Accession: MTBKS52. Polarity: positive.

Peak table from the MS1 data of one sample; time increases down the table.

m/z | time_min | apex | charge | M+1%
349.296 | 12.08 | 2.2e1 | - | -
154.987 | 12.08 | 1.7e1 | - | -
533.383 | 12.08 | 9.1e0 | - | -
305.274 | 12.08 | 8.5e0 | - | -
101.511 | 12.08 | 7.1e0 | - | -
102.129 | 12.08 | 4.1e0 | - | -
130.967 | 12.09 | 1.7e1 | - | -
149.953 | 12.09 | 5.1e0 | - | -
141.957 | 12.10 | 3.4e1 | - | -
454.387 | 12.10 | 2.7e1 | - | -
528.414 | 12.10 | 1.5e1 | - | -
223.994 | 12.10 | 1.2e1 | - | -
113.020 | 12.11 | 1.8e1 | - | -
438.381 | 12.11 | 8.8e0 | - | -
101.008 | 12.11 | 7.1e0 | - | -
130.005 | 12.11 | 6.1e0 | - | -
241.890 | 12.12 | 2.4e1 | - | -
117.957 | 12.12 | 1.4e1 | - | -
572.465 | 12.12 | 6.1e0 | - | -
140.999 | 12.13 | 2.4e1 | - | -
459.346 | 12.13 | 1.7e1 | - | -
258.896 | 12.13 | 8.1e0 | - | -
112.197 | 12.13 | 2.0e0 | - | -
396.337 | 12.13 | 2.8e1 | - | -
415.311 | 12.13 | 2.7e1 | - | -
112.519 | 12.13 | 2.5e1 | - | -
423.342 | 12.13 | 2.2e1 | - | -
291.259 | 12.13 | 1.5e1 | - | -
158.006 | 12.13 | 8.5e0 | - | -
381.332 | 12.13 | 6.2e0 | - | -
112.522 | 12.15 | 1.8e1 | - | -
201.007 | 12.15 | 5.1e0 | - | -
149.020 | 12.15 | 3.0e0 | - | -
110.022 | 12.16 | 2.9e1 | - | -
313.231 | 12.16 | 1.4e1 | - | -
143.964 | 12.17 | 3.7e1 | - | -
243.888 | 12.17 | 1.1e1 | - | -
286.900 | 12.17 | 5.1e0 | - | -
160.977 | 12.17 | 4.1e0 | - | -
149.989 | 12.17 | 4.1e0 | - | -
